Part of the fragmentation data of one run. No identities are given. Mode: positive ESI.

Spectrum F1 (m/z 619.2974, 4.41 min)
117.0118/3,
133.0811/1,
195.0338/6,
361.1505/10,
407.1204/3,
493.2605/2,
514.9885/6,
533.2267/5,
559.0657/20,
559.2299/3,
575.2407/5,
575.2689/5,
589.2933/10,
619.2918/100

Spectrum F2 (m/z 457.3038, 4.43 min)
59.0633/27,
148.8867/5,
232.9876/26,
250.9910/24,
256.9568/3,
292.9986/11,
296.2769/11,
314.9869/4,
335.0002/12,
396.9901/100,
457.3098/7

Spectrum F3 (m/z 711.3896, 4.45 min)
59.0625/6,
135.0629/14,
136.0673/4,
197.0777/11,
198.0786/4,
465.9914/4,
525.9928/5,
526.0190/14,
537.0386/5,
538.0181/35,
599.0233/4,
600.0319/30,
604.0533/9,
616.0643/27,
662.0605/4,
676.1005/25,
694.1125/27,
711.3853/100

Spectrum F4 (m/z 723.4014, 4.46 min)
59.0629/12,
173.1552/6,
460.9444/7,
461.9543/15,
461.9765/5,
522.9615/5,
523.9623/4,
536.9919/3,
549.0193/8,
550.0190/31,
550.0400/4,
559.0457/3,
628.0623/10,
663.3849/3,
688.1027/7,
688.1342/4,
720.7252/4,
723.3989/100

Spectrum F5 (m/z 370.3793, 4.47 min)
59.0629/100,
59.0881/2,
195.0396/2,
232.9897/3,
312.3173/8,
312.3323/3,
335.3233/6,
353.2273/3,
353.2524/5,
353.3436/13,
370.3781/31

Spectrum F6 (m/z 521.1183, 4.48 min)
190.9985/3,
207.0286/52,
209.0183/6,
223.0628/100,
225.0453/17,
265.0191/28,
281.0515/93,
299.0629/44,
398.9631/13,
415.0277/9

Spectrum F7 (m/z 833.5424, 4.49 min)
163.1075/3,
219.1741/22,
356.0746/4,
362.1851/2,
486.2198/6,
542.2807/6,
630.3131/3,
648.3246/10,
659.0067/5,
659.9960/22,
686.3948/8,
704.3868/28,
722.0228/11,
738.0679/15,
742.4570/6,
760.4499/14,
816.5238/5,
833.5449/100

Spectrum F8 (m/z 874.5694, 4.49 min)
59.0633/9,
59.0714/2,
360.3328/11,
367.2008/9,
534.9698/10,
611.0491/4,
856.5051/4,
874.5698/100

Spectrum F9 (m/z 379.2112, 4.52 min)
101.0599/37,
149.0240/30,
195.0336/7,
214.9519/100,
217.0177/61,
225.1531/5,
256.9711/28,
256.9971/6,
258.9580/17,
362.1464/27

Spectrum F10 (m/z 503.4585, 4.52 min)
123.1142/2,
281.0486/9,
281.0590/5,
326.9691/3,
360.3317/3,
361.3277/11,
415.0427/8,
430.3618/13,
430.3817/6,
503.4557/100

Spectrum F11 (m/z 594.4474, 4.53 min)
184.0714/40,
256.9655/14,
534.2805/10,
534.2985/8,
534.3745/7,
552.2953/3,
594.4518/100

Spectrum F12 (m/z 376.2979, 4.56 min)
81.0724/3,
85.1084/2,
273.9750/4,
341.2931/4,
341.3063/4,
374.2756/3,
376.2929/100

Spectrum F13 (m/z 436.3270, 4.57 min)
98.9762/7,
276.1616/3,
374.2711/12,
376.2880/100,
394.2984/38,
412.3023/2,
419.3112/3

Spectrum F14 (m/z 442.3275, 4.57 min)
104.9943/29,
360.3184/100,
442.3257/36

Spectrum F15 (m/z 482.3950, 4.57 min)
89.0610/14,
133.0659/47,
133.0850/10,
177.0914/100,
177.1120/3,
225.0612/4,
283.1561/39,
283.1769/48,
285.0429/2,
375.1070/10,
422.3207/2,
422.3396/7,
465.2867/5,
465.3776/28

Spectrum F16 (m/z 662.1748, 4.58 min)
135.0635/6,
147.0641/6,
149.0451/5,
326.9722/7,
343.0655/9,
400.9842/100,
418.9951/16,
461.9615/4,
462.9967/4,
477.0458/16,
489.0525/91,
539.0677/15,
551.0556/12,
555.1023/12,
567.0419/7,
567.0976/6,
645.1440/4,
662.1733/39

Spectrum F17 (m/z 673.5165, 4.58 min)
184.0726/51,
297.1541/6,
335.1314/6,
429.1055/2,
673.5204/100

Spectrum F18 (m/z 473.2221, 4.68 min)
147.0210/16,
147.1176/4,
159.0209/2,
165.0308/6,
210.9920/5,
229.0024/5,
305.0345/6,
335.1777/2,
361.0961/13,
361.1932/2,
417.1593/100,
473.2223/39

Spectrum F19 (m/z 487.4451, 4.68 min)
59.0628/100,
195.0329/14,
232.9978/10,
235.0619/5,
247.0645/13,
260.9504/5,
270.2452/4,
315.0005/12,
322.9440/9,
339.0419/9,
360.3281/12,
367.2758/26,
383.0132/10,
427.0132/33,
427.0333/7,
427.2424/32,
427.2634/10,
487.4413/96

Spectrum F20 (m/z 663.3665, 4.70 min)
59.0628/6,
135.0639/4,
400.9859/18,
401.9873/29,
420.0000/4,
477.0581/7,
478.0527/11,
489.0562/6,
490.0553/23,
539.0595/3,
540.0584/2,
552.0785/10,
556.0928/7,
568.0969/6,
568.1231/3,
605.3086/10,
605.3329/6,
663.3687/100

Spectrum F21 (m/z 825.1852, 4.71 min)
59.0619/100,
184.0747/31,
491.3673/48,
547.4748/40,
547.4919/20,
630.9924/22,
665.5013/11,
790.1266/36,
806.5516/97,
806.5837/37

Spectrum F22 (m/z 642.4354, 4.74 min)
119.0869/2,
385.2935/5,
455.1229/2,
456.1317/3,
457.1312/3,
487.3451/3,
505.3517/9,
511.1910/4,
512.1932/12,
513.1926/13,
568.2626/5,
569.2542/10,
624.3248/8,
625.3220/100,
625.4124/13

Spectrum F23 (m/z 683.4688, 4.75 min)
59.0627/3,
272.2129/2,
336.1815/3,
337.1848/2,
454.1279/4,
455.1263/4,
509.1764/3,
510.1870/13,
511.1908/17,
566.2549/7,
567.2534/19,
621.3104/4,
622.3123/21,
623.3166/100,
650.0446/3,
683.4736/9

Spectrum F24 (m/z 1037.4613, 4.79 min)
195.0390/3,
300.1709/2,
335.1776/4,
399.2507/6,
415.2314/2,
417.1550/12,
417.1786/2,
509.1799/6,
509.2067/5,
565.2219/2,
565.2412/3,
565.2717/2,
621.3104/100,
643.2921/5,
1037.4518/90

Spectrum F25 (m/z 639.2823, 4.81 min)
215.1440/3,
223.0528/8,
224.0561/4,
271.2068/6,
272.2107/6,
279.1159/9,
280.1194/6,
335.1784/10,
336.1823/10,
453.1234/11,
454.1278/12,
509.1859/27,
510.1890/31,
565.2487/15,
566.2513/36,
621.3095/25,
622.3123/100,
623.9462/3

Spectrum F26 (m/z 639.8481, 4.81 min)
223.0528/11,
224.0563/6,
271.2066/5,
272.2102/6,
279.1158/8,
280.1194/7,
335.1786/8,
336.1815/10,
397.0611/3,
453.1238/10,
454.1278/17,
509.1868/23,
510.1899/61,
565.2489/9,
566.2523/47,
621.3109/4,
622.3128/100,
623.3222/5

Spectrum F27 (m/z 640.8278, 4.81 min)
223.0521/4,
224.0561/3,
272.2091/2,
279.1155/3,
280.1183/4,
335.1784/2,
336.1806/4,
337.1846/3,
454.1263/6,
455.1290/7,
509.1827/2,
510.1893/15,
511.1911/28,
566.2516/6,
567.2540/25,
622.3124/3,
623.3157/100

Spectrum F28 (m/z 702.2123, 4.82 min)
207.0322/5,
223.0642/27,
266.9997/16,
281.0525/28,
285.0113/6,
297.0835/18,
299.0630/6,
315.0933/5,
341.0188/42,
355.0710/100,
359.0293/9,
371.1020/94,
429.0894/72,
445.1208/65,
519.1382/6,
667.1775/22,
685.1848/4,
702.2130/71

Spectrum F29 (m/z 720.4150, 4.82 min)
83.0878/1,
100.1124/13,
215.1430/1,
223.0685/1,
225.0469/1,
266.9923/1,
281.0460/1,
281.0684/1,
285.0019/1,
299.0573/2,
355.0718/2,
355.0933/1,
429.0845/1,
509.1782/1,
621.2999/6,
720.4109/100

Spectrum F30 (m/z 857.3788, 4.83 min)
116.9672/3,
195.0375/22,
237.0844/100,
672.5106/4

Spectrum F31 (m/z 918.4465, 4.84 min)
223.9734/4,
503.1869/72,
521.1896/2,
590.2284/2,
733.4518/3,
831.4257/26,
915.5264/2,
918.4583/100

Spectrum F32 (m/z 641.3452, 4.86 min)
280.1164/2,
455.1284/3,
456.1310/3,
510.1861/3,
511.1897/12,
512.1917/15,
567.2547/6,
568.2541/13,
623.3149/11,
624.3179/100,
641.3439/14

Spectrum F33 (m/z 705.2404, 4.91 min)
342.0175/35,
343.0170/40,
344.0169/33,
355.0696/60,
356.0708/99,
357.0688/97,
358.0682/82,
371.1008/56,
372.1024/90,
373.0985/100,
374.0989/85,
430.0892/55,
431.0872/70,
432.0878/84,
446.1212/56,
447.1169/71,
448.1184/87,
670.1746/65

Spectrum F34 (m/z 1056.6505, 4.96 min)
419.3158/22,
509.1845/3,
565.2477/8,
621.3082/100,
638.3354/34,
1056.6407/21

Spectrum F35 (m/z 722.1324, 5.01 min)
135.0626/15,
184.0768/5,
460.9514/75,
475.0093/6,
478.9581/6,
522.9666/16,
537.0209/27,
549.0220/100,
599.0317/14,
611.0387/29,
615.0673/10,
627.0679/43,
661.4691/5,
687.1049/10,
687.1246/7,
705.0928/8,
705.1210/5,
722.1378/66

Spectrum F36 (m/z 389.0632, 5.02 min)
116.9684/32,
134.9782/4,
152.9887/3,
195.0359/100,
371.0555/18,
389.0658/7

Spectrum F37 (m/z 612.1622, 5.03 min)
207.0322/7,
223.0635/22,
225.0436/4,
265.0180/2,
266.9999/11,
281.0512/84,
285.0093/3,
297.0823/41,
299.0612/27,
355.0703/100,
371.1005/41,
373.0808/7,
595.1351/19,
612.1623/67

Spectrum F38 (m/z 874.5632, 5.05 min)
59.0640/6,
195.0352/16,
196.0393/4,
253.0884/44,
254.0942/15,
313.2774/7,
597.4857/100,
621.3124/6,
679.3545/10,
680.3727/41,
768.3746/2,
816.3475/2,
857.5060/17,
857.5469/5,
874.5657/88

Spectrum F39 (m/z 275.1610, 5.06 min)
69.9645/15,
98.9788/42,
113.9490/37,
131.9645/20,
154.9760/100,
215.0049/26,
215.0312/13,
217.0055/5,
217.0195/36,
256.9660/61,
275.1598/12

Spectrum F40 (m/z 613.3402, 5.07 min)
195.0356/44,
207.0325/10,
223.0629/21,
224.0639/14,
267.0016/19,
267.9973/9,
281.0511/64,
282.0512/73,
297.0816/36,
298.0819/33,
299.0637/24,
300.0630/30,
355.0706/62,
356.0715/100,
371.1018/26,
372.1044/43,
596.1371/39,
613.3449/12

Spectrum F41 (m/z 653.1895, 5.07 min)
59.0622/33,
546.9451/2,
571.3776/9,
608.4623/5,
653.1876/100

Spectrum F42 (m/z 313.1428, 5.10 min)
91.0552/95,
99.0612/4,
118.0883/8,
119.0869/9,
121.0397/5,
149.0224/100,
165.1260/3,
205.0846/31,
222.1236/4,
296.2480/9,
313.1445/11

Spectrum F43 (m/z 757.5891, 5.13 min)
59.0634/15,
184.0660/3,
514.4698/5,
549.3268/3,
550.3275/12,
592.3211/4,
630.4425/6,
638.4346/15,
638.4637/33,
697.4503/7,
697.5259/100,
697.5566/14,
713.4863/5

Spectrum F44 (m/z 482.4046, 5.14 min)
59.0633/2,
89.0613/24,
133.0875/17,
283.1790/66,
441.2970/100,
441.3277/3,
447.3908/6,
482.4117/64

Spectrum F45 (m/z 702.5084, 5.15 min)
184.0717/19,
223.0639/9,
267.0020/5,
281.0508/11,
297.0826/8,
299.0656/3,
341.0196/14,
355.0703/43,
359.0285/3,
371.1013/36,
429.0848/28,
445.1190/30,
463.1188/3,
503.0995/4,
519.1400/4,
644.2927/3,
667.1730/17,
702.4999/100

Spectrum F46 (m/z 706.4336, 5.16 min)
59.0649/3,
104.1062/2,
184.0748/2,
281.0546/2,
356.0720/2,
357.0641/5,
359.0639/5,
371.0982/3,
373.0969/4,
375.0891/3,
429.1018/4,
433.0803/2,
543.3204/4,
587.3566/2,
590.3884/6,
646.4193/14,
671.1620/1,
706.4283/100

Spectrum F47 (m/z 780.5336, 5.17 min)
184.0739/13,
195.0376/3,
264.2679/13,
502.4999/6,
520.5038/14,
538.5166/6,
621.4906/7,
639.4635/5,
639.5052/3,
682.5590/61,
682.6031/3,
700.5633/15,
700.6057/3,
720.2678/4,
720.2941/3,
762.5039/4,
763.2440/3,
780.5416/100

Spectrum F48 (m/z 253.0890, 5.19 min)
59.0633/34,
88.9388/2,
114.9528/2,
116.9681/69,
134.9790/5,
152.9893/3,
195.0361/100,
253.0898/12

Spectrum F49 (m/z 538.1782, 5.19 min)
73.0503/7,
207.0316/10,
221.0858/8,
223.0591/11,
225.0398/7,
267.0009/16,
268.9777/4,
281.0498/33,
285.0165/8,
297.0899/9,
299.0551/4,
299.0670/8,
341.0177/24,
355.0682/100,
357.0942/27,
429.0854/44,
429.1082/13,
431.1147/9

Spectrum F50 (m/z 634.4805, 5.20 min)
104.1085/3,
135.0635/13,
184.0730/14,
195.0398/2,
197.0772/12,
215.0863/1,
326.9678/7,
388.9829/12,
479.0403/5,
539.0676/51,
554.4585/4,
557.0513/2,
557.0853/3,
593.3099/6,
616.4664/11,
634.4758/100

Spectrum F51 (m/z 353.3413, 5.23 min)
59.0637/23,
69.0715/61,
83.0886/3,
116.9676/4,
146.8714/25,
148.8896/38,
195.0370/16,
232.9821/94,
250.9818/6,
250.9914/37,
251.0075/9,
285.2765/38,
293.0038/100,
311.0130/25,
311.0314/10,
312.9197/13,
336.1671/7,
353.3375/93

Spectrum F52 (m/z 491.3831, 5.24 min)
59.0633/56,
116.9656/3,
491.3871/100

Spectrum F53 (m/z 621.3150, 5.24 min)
57.0713/1,
215.1454/4,
223.0521/8,
271.1999/2,
279.1070/2,
335.1740/9,
397.0544/4,
433.1594/5,
453.1198/7,
509.1845/26,
556.2585/3,
565.2435/11,
565.2720/3,
603.2993/4,
621.3094/100

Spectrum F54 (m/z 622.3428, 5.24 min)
119.0834/4,
266.9956/4,
277.0966/6,
336.1942/5,
429.0958/16,
437.1266/20,
492.0287/6,
493.1756/7,
493.1962/20,
509.1774/13,
510.1762/13,
510.1941/18,
515.1540/31,
549.2532/20,
566.2468/19,
566.2757/6,
605.3172/100,
622.3491/4

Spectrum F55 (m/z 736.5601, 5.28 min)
125.0023/4,
184.0736/35,
400.9859/5,
475.0049/8,
540.4724/10,
540.4977/3,
542.3433/3,
551.0758/8,
551.4854/14,
563.0555/11,
563.0775/4,
595.4464/3,
595.4863/12,
664.4557/4,
664.4800/4,
678.5043/100,
734.1758/9

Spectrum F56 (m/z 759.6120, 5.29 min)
184.0736/25,
701.5582/100,
759.6050/13

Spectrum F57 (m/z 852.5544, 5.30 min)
184.0735/15,
575.5018/10,
765.4406/2,
835.5291/1,
852.5516/100

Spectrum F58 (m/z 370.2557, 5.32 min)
86.0979/4,
107.0848/2,
118.9201/7,
162.9454/17,
162.9530/4,
180.9615/8,
181.0489/4,
222.0172/2,
240.0302/4,
262.2581/10,
289.1655/8,
361.2563/7,
370.2545/100

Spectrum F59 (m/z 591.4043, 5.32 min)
59.0643/23,
59.0772/7,
427.0077/12,
427.0331/10,
449.0036/2,
515.1951/3,
530.9950/3,
533.3174/11,
533.3461/100

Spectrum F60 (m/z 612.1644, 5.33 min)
207.0319/9,
223.0637/28,
225.0419/6,
265.0188/3,
266.9987/6,
281.0514/100,
297.0829/66,
299.0615/34,
355.0702/77,
371.1011/4,
373.0807/9,
595.1359/26,
612.1630/53

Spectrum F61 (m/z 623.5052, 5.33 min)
59.0619/2,
95.0874/1,
131.0859/1,
135.1151/1,
184.0724/5,
195.0376/3,
225.0451/1,
239.2332/1,
281.0487/4,
329.0016/3,
371.0530/22,
429.1072/2,
429.1239/2,
511.2050/1,
565.0942/2,
606.3364/2,
621.5231/2,
623.5024/100

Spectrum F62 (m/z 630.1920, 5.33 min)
73.0477/7,
207.0269/7,
223.0644/39,
267.0000/21,
268.9794/4,
281.0518/19,
281.0704/4,
285.0113/10,
299.0718/9,
341.0254/11,
355.0696/100,
357.0654/4,
371.1006/94,
373.0795/4,
373.1053/6,
429.0896/9,
445.1139/24,
630.1873/96

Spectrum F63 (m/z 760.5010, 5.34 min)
184.0735/16,
371.0584/7,
372.0551/5,
430.0871/2,
566.0743/3,
575.5028/100,
619.4752/21,
701.5541/9,
702.5616/54,
760.5013/88

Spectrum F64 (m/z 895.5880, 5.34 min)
184.0723/23,
701.5526/100,
789.3864/3,
895.5795/25

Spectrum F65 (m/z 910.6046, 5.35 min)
386.2791/4,
650.5036/2,
723.5368/11,
724.5377/15,
725.5403/100,
852.5558/20,
874.4523/2

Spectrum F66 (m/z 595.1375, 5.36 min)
207.0347/5,
223.0627/18,
225.0418/2,
266.9987/14,
281.0538/75,
297.0833/59,
299.0626/28,
355.0656/100,
371.0926/17

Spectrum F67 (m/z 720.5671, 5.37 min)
100.1081/5,
184.0733/24,
184.0853/40,
185.0731/3,
219.1747/11,
285.2389/44,
298.2754/17,
313.2698/11,
313.2871/13,
523.4600/48,
523.4797/48,
526.4897/23,
541.4730/69,
621.3256/58,
621.3505/12,
720.5575/100,
720.5694/45

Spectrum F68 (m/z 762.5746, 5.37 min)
184.0736/17,
219.1758/7,
281.0509/3,
341.0159/3,
355.0678/6,
371.1007/3,
429.0872/5,
576.5068/2,
577.5118/18,
621.4706/3,
689.4005/3,
704.5236/100,
727.1552/2

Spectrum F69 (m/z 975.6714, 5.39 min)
59.0655/7,
720.5510/6,
779.5375/2,
781.5472/9,
882.5811/16,
882.6063/7,
915.4105/5,
975.6630/100

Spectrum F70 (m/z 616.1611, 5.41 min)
223.0634/12,
225.0589/13,
281.0497/18,
282.0519/18,
283.0472/51,
284.0498/20,
285.0457/21,
298.0831/14,
299.0779/47,
300.0792/22,
301.0652/32,
355.0713/14,
356.0710/15,
357.0664/58,
358.0687/28,
359.0671/49,
599.1320/31,
616.1594/100

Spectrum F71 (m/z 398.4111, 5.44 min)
59.0633/100,
340.3537/20,
398.4166/27

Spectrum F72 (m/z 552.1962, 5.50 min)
59.0613/5,
73.0541/5,
207.0352/8,
221.0807/20,
266.9996/26,
268.9882/6,
281.0475/45,
285.0046/8,
297.0772/7,
299.0622/21,
341.0165/15,
355.0682/100,
359.0257/9,
371.1024/80,
400.9927/5,
429.0857/20,
445.1159/57,
552.1899/60

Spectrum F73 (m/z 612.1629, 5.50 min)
207.0327/7,
223.0632/24,
225.0422/5,
265.0172/2,
266.9976/9,
281.0513/61,
297.0833/39,
299.0609/19,
355.0705/81,
371.1012/10,
373.0829/8,
400.9786/3,
415.0385/3,
489.0618/3,
505.0797/6,
595.1229/3,
595.1426/8,
612.1617/100

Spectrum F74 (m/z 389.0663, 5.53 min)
116.9674/30,
134.9780/4,
152.9882/2,
195.0358/100,
371.0549/20,
389.0658/7

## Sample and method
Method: positive ion mode
Run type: pooled QC
Project: Metabolomics Workbench ST000667 - GNPS - Diabetic Microvascular Plasma/Tissue Comparison
